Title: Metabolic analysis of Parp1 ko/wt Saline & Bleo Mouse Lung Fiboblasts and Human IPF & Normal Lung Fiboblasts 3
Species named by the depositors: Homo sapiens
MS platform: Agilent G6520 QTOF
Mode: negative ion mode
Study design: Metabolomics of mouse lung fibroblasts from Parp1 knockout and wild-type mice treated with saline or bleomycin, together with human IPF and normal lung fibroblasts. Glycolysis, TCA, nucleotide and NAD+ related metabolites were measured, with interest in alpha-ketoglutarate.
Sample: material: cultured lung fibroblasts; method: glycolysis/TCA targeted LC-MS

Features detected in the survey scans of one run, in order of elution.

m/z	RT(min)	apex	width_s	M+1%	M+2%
130.087	29.78	5.8e2	15	-	-
603.957	29.78	5.3e2	23	-	-
449.097	29.80	6.2e2	12	-	-
236.176	29.80	4.7e2	14	-	-
284.265	29.81	1.1e3	20	-	-
352.854	29.81	4.7e2	49	-	-
259.918	29.83	5.2e2	17	-	-
195.905	29.83	4.9e2	24	-	-
286.100	29.85	5.1e2	11	-	-
129.090	29.86	1.0e3	18	-	-
265.147	29.86	7.7e2	65	-	-
325.016	29.86	7.3e2	20	-	-
999.020	29.86	6.5e2	23	-	-
121.031	29.88	1.1e3	40	-	-
351.221	29.88	5.4e2	7	-	-
253.216	29.91	9.8e2	64	-	-
1010.018	29.93	5.9e2	48	-	-
380.988	29.93	4.9e2	14	-	-
984.995	29.93	4.9e2	8	-	-
250.040	29.93	4.7e2	8	-	-
1046.002	29.95	6.8e2	71	-	-
269.243	29.96	6.8e2	16	-	-
271.158	29.96	6.0e2	5	-	-
234.004	29.96	4.8e2	15	-	-
1006.987	29.96	4.7e2	41	-	-
259.922	29.98	5.6e2	10	-	-
1080.008	29.98	5.5e2	50	-	-
116.071	29.98	5.2e2	13	-	-
882.022	29.98	4.7e2	20	-	-
272.882	30.00	9.8e2	59	-	-
357.931	30.00	5.0e2	13	-	-
174.988	30.01	7.7e2	12	-	-
757.981	30.01	5.4e2	32	-	-
263.053	30.03	9.5e2	63	-	-
116.969	30.03	8.8e2	25	-	-
435.086	30.03	7.2e2	9	-	-
138.019	30.05	5.5e2	20	-	-
608.610	30.05	5.5e2	16	-	-
396.864	30.05	5.1e2	17	-	-
1036.053	30.05	4.7e2	12	-	-
136.890	30.08	9.5e2	5	-	-
171.101	30.08	8.3e2	24	-	-
325.184	30.08	6.8e2	10	-	-
1040.316	30.08	6.2e2	7	-	-
351.223	30.08	5.2e2	19	-	-
314.911	30.10	5.5e2	9	-	-
257.239	30.11	5.7e2	20	-	-
350.862	30.11	4.9e2	8	-	-
156.944	30.11	4.7e2	17	-	-
199.169	30.13	9.0e2	45	-	-
435.082	30.15	1.1e3	87	-	-
253.219	30.15	8.3e2	15	-	-
209.066	30.15	6.6e2	15	-	-
897.017	30.15	5.5e2	132	-	-
314.904	30.16	1.0e3	18	-	-
174.990	30.16	7.5e2	11	-	-
332.916	30.18	6.4e2	37	-	-
999.023	30.18	4.8e2	8	-	-
994.020	30.20	4.8e2	5	-	-
269.247	30.21	6.4e2	9	-	-
305.021	30.23	6.9e2	14	-	-
223.020	30.23	6.6e2	24	-	-
274.049	30.23	6.2e2	23	-	-
940.993	30.23	5.9e2	10	-	-
257.927	30.24	6.4e2	32	-	-
121.034	30.29	9.5e2	10	-	-
325.182	30.29	6.4e2	6	-	-
330.917	30.31	1.2e3	59	-	-
263.050	30.31	8.0e2	8	-	-
603.962	30.31	5.7e2	15	-	-
211.065	30.31	5.4e2	24	-	-
234.923	30.33	8.3e2	46	-	-
195.033	30.33	5.8e2	17	-	-
209.071	30.34	6.1e2	9	-	-
276.931	30.34	6.1e2	16	-	-
339.030	30.34	5.9e2	11	-	-
1045.995	30.34	5.1e2	8	-	-
314.909	30.36	8.0e2	10	-	-
416.084	30.36	5.6e2	10	-	-
116.928	30.36	4.8e2	17	-	-
177.040	30.38	8.4e2	50	-	-
259.917	30.38	5.5e2	11	-	-
417.074	30.39	6.9e2	38	-	-
248.044	30.41	1.1e3	95	-	-
173.959	30.41	7.5e2	11	-	-
129.093	30.41	7.1e2	13	-	-
757.978	30.43	5.8e2	26	-	-
257.236	30.43	5.1e2	9	-	-
136.936	30.44	1.1e3	39	-	-
174.989	30.44	9.2e2	12	-	-
152.935	30.44	7.9e2	59	-	-
271.157	30.44	6.6e2	42	-	-
113.020	30.44	4.7e2	8	-	-
314.903	30.46	5.7e2	11	-	-
269.246	30.48	7.1e2	33	-	-
380.991	30.49	5.6e2	9	-	-
449.098	30.49	5.2e2	7	-	-
982.298	30.51	6.6e2	7	-	-
1008.014	30.53	8.9e2	7	-	-
263.055	30.54	8.2e2	12	-	-
248.042	30.56	1.0e3	19	-	-
208.069	30.56	1.0e3	4	-	-
608.102	30.56	6.5e2	37	-	-
150.933	30.56	5.6e2	21	-	-
174.957	30.58	8.0e2	9	-	-
325.018	30.58	7.5e2	42	-	-
989.012	30.58	5.4e2	9	-	-
116.971	30.61	1.1e3	38	-	-
171.102	30.61	7.8e2	17	-	-
396.861	30.61	5.0e2	8	-	-
292.890	30.64	5.9e2	15	-	-
118.968	30.64	5.5e2	20	-	-
994.028	30.68	8.2e2	29	-	-
332.915	30.69	8.7e2	8	-	-
225.081	30.69	5.2e2	11	-	-
271.084	30.71	5.8e2	62	-	-
129.091	30.73	1.0e3	53	-	-
481.968	30.73	9.3e2	6	-	-
347.010	30.73	7.2e2	39	-	-
199.170	30.73	6.9e2	17	-	-
305.243	30.73	5.5e2	9	-	-
909.053	30.73	4.9e2	14	-	-
1043.031	30.73	4.9e2	8	-	-
882.995	30.74	1.1e3	11	-	-
469.944	30.74	1.1e3	12	-	-
281.247	30.74	1.1e3	42	-	-
253.216	30.74	1.0e3	12	-	-
866.998	30.74	9.2e2	10	-	-
858.980	30.74	8.0e2	11	-	-
840.006	30.74	7.0e2	8	-	-
924.041	30.74	6.4e2	10	-	-
707.993	30.74	6.0e2	5	-	-
387.014	30.74	5.2e2	13	-	-
150.933	30.74	5.0e2	6	-	-
263.052	30.76	9.9e2	17	-	-
311.165	30.76	9.0e2	9	-	-
174.988	30.76	8.2e2	8	-	-
152.933	30.76	4.7e2	9	-	-
151.050	30.78	9.2e2	9	-	-
223.019	30.78	7.4e2	13	-	-
423.090	30.78	5.2e2	11	-	-
209.067	30.79	8.0e2	46	-	-
174.954	30.79	7.1e2	13	-	-
113.022	30.79	6.6e2	18	-	-
233.154	30.81	1.2e3	7	-	-
503.962	30.81	1.1e3	10	-	-
303.232	30.81	1.0e3	12	-	-
782.001	30.81	8.9e2	10	-	-
757.969	30.81	8.5e2	8	-	-
345.013	30.81	7.7e2	5	-	-
1078.112	30.81	7.5e2	6	-	-
867.994	30.81	7.1e2	7	-	-
1006.976	30.81	6.7e2	17	-	-
1148.199	30.81	6.2e2	10	-	-
960.989	30.81	6.2e2	15	-	-
427.012	30.81	5.9e2	6	-	-
130.088	30.81	5.6e2	41	-	-
1022.051	30.81	5.5e2	14	-	-
725.526	30.81	5.5e2	49	-	-
257.237	30.82	4.9e2	22	-	-
248.040	30.84	8.6e2	6	-	-
211.065	30.84	6.5e2	8	-	-
234.918	30.84	5.4e2	8	-	-
121.032	30.92	1.1e3	42	-	-
257.927	30.94	5.7e2	14	-	-
269.249	30.96	7.4e2	10	-	-
236.175	30.96	4.9e2	9	-	-
271.155	30.97	6.5e2	20	-	-
299.002	30.97	6.4e2	11	-	-
709.947	30.97	5.6e2	14	-	-
152.934	30.97	5.4e2	8	-	-
242.215	30.97	5.1e2	6	-	-
288.908	30.99	1.2e3	89	-	-
177.036	30.99	5.9e2	8	-	-
274.052	31.02	7.6e2	33	-	-
345.012	31.02	6.8e2	10	-	-
156.946	31.02	4.9e2	25	-	-
357.928	31.04	4.8e2	8	-	-
129.093	31.06	6.7e2	11	-	-
150.932	31.06	5.4e2	12	-	-
223.023	31.07	6.1e2	9	-	-
253.217	31.11	9.5e2	33	-	-
417.072	31.11	6.8e2	22	-	-
211.930	31.11	4.7e2	12	-	-
339.030	31.12	7.3e2	28	-	-
113.021	31.14	7.9e2	6	-	-
270.934	31.14	4.9e2	7	-	-
150.936	31.14	4.9e2	10	-	-
287.910	31.17	4.8e2	10	-	-
416.089	31.19	5.0e2	28	-	-
234.923	31.22	7.4e2	60	-	-
233.924	31.22	6.7e2	47	-	-
199.168	31.22	5.6e2	26	-	-
332.915	31.22	5.3e2	12	-	-
171.101	31.24	1.1e3	143	-	-
235.180	31.26	1.0e3	28	-	-
177.044	31.26	9.3e2	7	-	-
136.936	31.26	9.1e2	23	-	-
257.926	31.26	5.4e2	14	-	-
192.068	31.26	4.7e2	10	-	-
241.215	31.27	1.2e3	20	-	-
968.999	31.27	5.4e2	5	-	-
693.967	31.29	8.8e2	17	-	-
211.064	31.29	5.8e2	19	-	-
299.000	31.31	6.6e2	30	-	-
271.158	31.31	5.5e2	15	-	-
305.018	31.31	5.5e2	6	-	-
608.603	31.31	5.4e2	26	-	-
136.891	31.32	8.6e2	31	-	-
1176.233	31.32	8.6e2	18	-	-
417.077	31.32	6.2e2	12	-	-
757.974	31.32	5.2e2	7	-	-
129.090	31.34	8.5e2	23	-	-
325.016	31.34	6.9e2	23	-	-
138.019	31.34	5.1e2	29	-	-
183.002	31.37	6.2e2	10	-	-
250.038	31.37	5.5e2	5	-	-
325.186	31.37	5.3e2	14	-	-
292.890	31.37	4.8e2	15	-	-
982.286	31.39	6.6e2	9	-	-
603.958	31.39	6.2e2	42	-	-
152.934	31.39	5.5e2	19	-	-
195.033	31.39	5.5e2	15	-	-
999.004	31.39	5.2e2	16	-	-
984.986	31.39	5.2e2	11	-	-
1036.062	31.39	4.8e2	12	-	-
263.057	31.40	9.4e2	16	-	-
969.010	31.40	6.8e2	24	-	-
257.923	31.40	6.4e2	13	-	-
116.969	31.42	8.7e2	15	-	-
253.215	31.42	7.8e2	28	-	-
311.909	31.44	5.2e2	27	-	-
339.028	31.44	5.1e2	9	-	-
313.909	31.44	4.8e2	15	-	-
884.005	31.45	6.3e2	32	-	-
1034.996	31.47	6.9e2	21	-	-
150.932	31.49	8.0e2	17	-	-
199.172	31.49	6.7e2	15	-	-
116.928	31.49	5.1e2	5	-	-
1034.980	31.50	6.4e2	10	-	-
174.989	31.50	6.1e2	14	-	-
173.957	31.54	8.2e2	8	-	-
796.018	31.54	4.9e2	25	-	-
305.019	31.57	5.8e2	10	-	-
250.041	31.57	4.8e2	8	-	-
271.154	31.59	5.5e2	16	-	-
225.079	31.59	5.1e2	7	-	-
248.042	31.60	1.0e3	44	-	-
1176.241	31.60	7.8e2	16	-	-
417.070	31.60	7.6e2	25	-	-
176.987	31.60	7.6e2	22	-	-
136.932	31.60	7.1e2	8	-	-
272.881	31.60	6.9e2	8	-	-
269.247	31.60	6.5e2	14	-	-
314.907	31.62	7.4e2	70	-	-
608.105	31.62	5.2e2	12	-	-
423.087	31.62	4.9e2	10	-	-
209.933	31.64	1.1e3	33	-	-
357.934	31.64	6.3e2	11	-	-
347.009	31.64	4.9e2	44	-	-
92.928	31.65	5.2e2	11	-	-
250.036	31.67	6.2e2	12	-	-
1036.074	31.67	6.0e2	26	-	-
211.061	31.67	5.1e2	9	-	-
255.822	31.67	5.1e2	11	-	-
340.991	31.67	4.7e2	11	-	-
263.056	31.69	1.0e3	15	-	-
274.053	31.69	7.1e2	15	-	-
199.169	31.69	5.9e2	16	-	-
265.150	31.69	4.8e2	9	-	-
293.179	31.70	8.5e2	21	-	-
225.076	31.70	6.1e2	9	-	-
116.930	31.70	4.9e2	9	-	-
728.994	31.72	1.2e3	72	-	-
129.092	31.72	9.8e2	58	-	-
999.018	31.72	6.7e2	64	-	-
715.970	31.72	6.5e2	33	-	-
177.041	31.74	7.9e2	29	-	-
593.976	31.74	5.6e2	23	-	-
281.250	31.75	7.8e2	7	-	-
176.989	31.75	7.8e2	9	-	-
136.893	31.75	7.0e2	24	-	-
449.092	31.75	6.7e2	5	-	-
223.019	31.77	8.2e2	11	-	-
234.002	31.77	5.4e2	8	-	-
330.919	31.79	1.2e3	41	-	-
121.035	31.79	9.2e2	16	-	-
325.015	31.79	7.2e2	18	-	-
314.909	31.80	6.2e2	17	-	-
984.994	31.80	4.9e2	15	-	-
435.085	31.82	9.9e2	16	-	-
253.219	31.82	7.1e2	11	-	-
274.049	31.82	5.8e2	15	-	-
417.072	31.84	7.1e2	15	-	-
299.005	31.84	6.8e2	11	-	-
312.909	31.85	1.2e3	32	-	-
92.927	31.85	5.3e2	14	-	-
152.933	31.85	5.3e2	12	-	-
311.168	31.87	7.6e2	26	-	-
136.891	31.87	6.8e2	31	-	-
271.157	31.87	5.5e2	8	-	-
1043.041	31.87	5.4e2	22	-	-
287.910	31.89	4.9e2	18	-	-
263.053	31.90	9.8e2	9	-	-
269.245	31.90	5.9e2	5	-	-
709.938	31.90	5.6e2	57	-	-
757.979	31.90	5.1e2	32	-	-
693.971	31.92	7.7e2	24	-	-
1034.990	31.92	7.2e2	18	-	-
608.100	31.92	7.1e2	14	-	-
274.049	31.94	7.1e2	11	-	-
299.000	31.94	6.3e2	8	-	-
339.028	31.94	5.9e2	16	-	-
211.063	31.94	5.8e2	16	-	-
265.146	31.94	5.0e2	14	-	-
449.100	31.94	4.7e2	7	-	-
176.986	31.97	7.3e2	19	-	-
325.016	31.98	7.1e2	13	-	-
180.998	31.98	5.3e2	7	-	-
311.908	31.98	4.7e2	6	-	-
121.032	32.00	1.1e3	37	-	-
177.039	32.00	7.4e2	9	-	-
199.170	32.00	6.7e2	21	-	-
305.018	32.03	8.2e2	29	-	-
209.067	32.03	7.8e2	71	-	-
449.095	32.03	6.4e2	29	-	-
332.916	32.03	5.8e2	36	-	-
603.952	32.03	4.7e2	8	-	-
136.935	32.05	9.5e2	68	-	-
314.906	32.05	7.4e2	17	-	-
828.988	32.05	5.6e2	43	-	-
287.908	32.07	4.8e2	16	-	-
138.019	32.08	5.5e2	34	-	-
325.187	32.08	5.2e2	18	-	-
1080.009	32.08	4.7e2	53	-	-
263.051	32.10	1.1e3	8	-	-
423.090	32.10	5.3e2	7	-	-
151.051	32.10	4.7e2	8	-	-
897.018	32.12	6.3e2	55	-	-
1043.052	32.12	5.0e2	14	-	-
1005.007	32.13	5.4e2	40	-	-
599.096	32.15	4.9e2	15	-	-
1176.235	32.17	8.7e2	48	-	-
757.970	32.17	6.9e2	12	-	-
269.247	32.17	6.9e2	28	-	-
265.146	32.17	6.3e2	5	-	-
181.002	32.17	6.2e2	6	-	-
208.070	32.18	1.0e3	9	-	-
177.043	32.18	6.5e2	8	-	-
299.001	32.18	6.1e2	4	-	-
715.973	32.20	6.1e2	44	-	-
292.889	32.20	6.0e2	7	-	-
417.075	32.22	6.9e2	10	-	-
599.107	32.23	5.5e2	6	-	-
152.933	32.23	5.0e2	8	-	-
796.023	32.25	6.9e2	62	-	-
271.157	32.25	6.3e2	39	-	-
183.004	32.25	5.9e2	7	-	-
130.088	32.25	5.3e2	14	-	-
994.026	32.27	7.8e2	135	-	-
174.957	32.27	6.8e2	12	-	-
233.923	32.27	6.2e2	33	-	-
593.976	32.27	4.8e2	43	-	-
116.971	32.28	1.1e3	64	-	-
263.054	32.28	8.5e2	12	-	-
176.989	32.28	8.1e2	8	-	-
248.042	32.30	1.0e3	44	-	-
174.988	32.30	7.0e2	7	-	-
177.037	32.32	7.2e2	5	-	-
1006.980	32.32	5.3e2	29	-	-
136.893	32.33	6.0e2	8	-	-
314.907	32.35	6.5e2	12	-	-
332.918	32.35	6.0e2	17	-	-
234.924	32.37	8.6e2	23	-	-
1034.992	32.37	7.8e2	41	-	-
116.930	32.37	5.4e2	27	-	-
257.927	32.37	5.2e2	9	-	-
235.182	32.38	1.2e3	20	-	-
288.912	32.38	7.5e2	6	-	-
293.177	32.40	9.6e2	36	-	-
174.954	32.40	8.6e2	80	-	-
357.930	32.40	7.6e2	32	-	-
177.042	32.40	6.9e2	5	-	-
259.919	32.42	6.2e2	12	-	-
856.984	32.43	1.0e3	28	-	-
989.009	32.43	5.0e2	9	-	-
253.216	32.45	1.0e3	48	-	-
183.005	32.45	5.2e2	30	-	-
330.976	32.45	4.8e2	8	-	-
174.991	32.47	5.2e2	5	-	-
211.061	32.48	5.5e2	30	-	-
1010.023	32.48	5.3e2	24	-	-
884.007	32.50	7.6e2	99	-	-
265.148	32.50	6.6e2	23	-	-
325.016	32.50	6.4e2	17	-	-
311.167	32.50	6.4e2	18	-	-
262.064	32.50	5.2e2	13	-	-
715.974	32.50	5.2e2	9	-	-
250.037	32.50	4.9e2	20	-	-
199.166	32.52	6.0e2	14	-	-
